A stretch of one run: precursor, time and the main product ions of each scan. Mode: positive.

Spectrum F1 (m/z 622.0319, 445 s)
mz,intensity
470.7838,100
565.7955,63
230.9332,59
208.9622,53
561.7429,45
377.0321,44
311.9527,38
292.2790,37
294.1270,37
352.9503,37
556.9471,34
162.0495,29
289.2247,24
544.3859,18
186.9700,11

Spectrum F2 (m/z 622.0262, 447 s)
mz,intensity
622.0229,100
323.7292,26
284.8091,26
329.9601,22
579.1038,21
477.1043,18
393.9586,17
588.7695,16
269.9319,15
591.7726,14
520.7439,13
307.8569,13
542.7347,11
436.7941,7
285.9469,7
560.7408,6
475.9928,5
310.0093,3

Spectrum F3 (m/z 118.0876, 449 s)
mz,intensity
118.0881,100
115.5276,28
115.9640,17

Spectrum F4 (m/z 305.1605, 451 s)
mz,intensity
305.1570,100
303.2299,22
287.9077,18
235.9053,15
218.1067,10
246.7295,4

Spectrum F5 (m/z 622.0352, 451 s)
mz,intensity
622.0333,100
477.9804,28
369.1354,24
348.7116,24
463.7252,24
602.7468,22
603.2084,22
413.9678,21
497.7932,21
372.8412,20
501.7547,18
316.8218,18
352.9428,16
536.7060,16
578.9056,14
292.8985,11
432.8133,10
552.7774,5

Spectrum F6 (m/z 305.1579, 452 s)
mz,intensity
305.1599,100
235.8969,12
303.2228,10
238.9086,4

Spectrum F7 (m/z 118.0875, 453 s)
mz,intensity
118.0864,100
99.5158,17

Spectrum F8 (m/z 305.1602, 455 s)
mz,intensity
305.1617,100
303.1351,14
111.1170,10
263.9102,10
239.9262,3

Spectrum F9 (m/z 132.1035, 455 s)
mz,intensity
120.0264,100
132.1044,62
86.0937,51
109.0164,32
115.9687,9

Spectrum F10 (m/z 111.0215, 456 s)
mz,intensity
88.0054,100
87.0042,98
92.9406,45

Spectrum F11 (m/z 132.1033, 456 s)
mz,intensity
111.0215,100
116.9706,47
115.9635,31
86.0966,28
109.8904,20

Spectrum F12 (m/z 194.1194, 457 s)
mz,intensity
194.1179,100
135.0447,59
133.9341,21
153.9435,20
151.1048,17
174.9870,11

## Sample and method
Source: Homo sapiens
MS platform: maXis
Material: facial skin swab
Extract: ethanol-water 1:1
Clinical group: healthy
Method: C18 reverse phase, ESI positive, maXis
Title: Shiseido skin samples
Tags: skin, beauty products
Repository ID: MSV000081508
